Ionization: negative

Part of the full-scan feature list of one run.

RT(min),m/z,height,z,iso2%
0.10,496.644,5.1e0,-,-
0.12,215.822,7.1e0,-,-
0.15,301.786,1.4e1,-,-
0.15,429.773,4.1e0,-,-
0.17,324.740,6.1e0,-,-
0.19,217.831,1.2e1,-,-
0.19,364.724,1.0e1,-,-
0.19,242.850,8.1e0,-,-
0.19,391.817,8.1e0,-,-
0.19,101.965,7.1e0,-,-
0.19,457.790,4.1e0,-,-
0.20,246.936,2.7e1,-,-
0.20,308.781,2.6e1,-,-
0.20,361.722,1.5e1,-,-
0.20,607.603,6.1e0,-,-
0.22,146.933,1.1e1,-,-
0.22,115.920,8.1e0,-,-
0.22,446.694,6.1e0,-,-
0.24,303.779,1.7e1,-,-
0.24,188.884,9.1e0,-,-
0.24,537.706,6.4e0,-,-
0.26,247.939,1.7e1,-,-
0.26,368.758,6.1e0,-,-
0.26,629.619,5.1e0,-,-
0.27,137.009,1.7e1,-,-
0.27,321.742,6.1e0,-,-
0.31,215.820,8.9e0,-,-
0.32,306.783,2.9e1,-,-
0.32,310.784,1.6e1,-,-
0.32,319.751,8.7e0,-,-
0.32,116.964,6.1e0,-,-
0.32,389.705,5.0e0,-,-
0.32,180.893,4.1e0,-,-
0.32,545.696,4.1e0,-,-
0.34,302.777,2.6e1,-,-
0.34,359.715,1.1e1,-,-
0.34,216.824,1.1e1,-,-
0.34,534.717,7.7e0,-,-
0.34,190.928,5.1e0,-,-
0.36,214.822,1.0e1,-,-
0.36,187.887,7.1e0,-,-
0.36,386.829,5.1e0,-,-
0.37,145.898,1.6e1,-,-
0.37,270.861,9.1e0,-,-
0.37,439.660,4.1e0,-,-
0.37,701.510,4.1e0,-,-
0.39,444.747,4.1e0,-,-
0.39,595.597,4.1e0,-,-
0.41,246.936,3.0e1,-,-
0.41,301.784,1.4e1,-,-
0.41,190.887,1.3e1,-,-
0.41,360.722,1.1e1,-,-
0.43,299.787,1.1e1,-,-
0.43,192.892,8.1e0,-,-
0.43,166.888,5.1e0,-,-
0.44,317.772,7.1e0,-,-
0.44,352.857,7.1e0,-,-
0.46,310.777,1.4e1,-,-
0.46,146.936,1.3e1,-,-
0.46,212.828,6.1e0,-,-
0.48,116.928,2.1e1,-,-
0.48,392.817,1.5e1,-,-
0.48,145.900,1.3e1,-,-
0.48,220.829,1.2e1,-,-
0.48,116.961,4.1e0,-,-
0.49,144.897,2.0e1,-,-
0.49,308.786,1.9e1,-,-
0.49,460.696,5.1e0,-,-
0.49,419.700,3.0e0,-,-
0.51,247.937,1.8e1,-,-
0.51,447.669,7.1e0,-,-
0.51,676.588,5.1e0,-,-
0.51,453.748,5.1e0,-,-
0.53,404.697,6.1e0,-,-
0.53,564.692,5.7e0,-,-
0.53,136.905,5.1e0,-,-
0.54,299.792,8.9e0,-,-
0.54,546.587,7.1e0,-,-
0.54,463.652,4.1e0,-,-
0.56,361.697,7.1e0,-,-
0.58,307.779,2.1e1,-,-
0.58,300.786,1.7e1,-,-
0.58,145.900,1.3e1,-,-
0.58,344.860,9.1e0,-,-
0.60,306.777,2.9e1,-,-
0.60,305.782,2.3e1,-,-
0.60,166.892,8.1e0,-,-
0.61,243.816,4.1e0,-,-
0.95,597.098,2.9e1,-,-
0.97,620.011,3.0e1,-,-
0.97,226.802,2.2e1,-,-
1.00,145.014,1.8e1,-,-
1.05,334.948,1.7e1,-,-
1.07,492.826,1.8e1,-,-
1.09,116.932,2.6e1,-,-
1.09,114.937,1.8e1,-,-
1.09,258.892,1.8e1,-,-
1.11,304.984,2.9e1,-,-
1.11,218.900,2.4e1,-,-
1.11,155.875,2.2e1,-,-
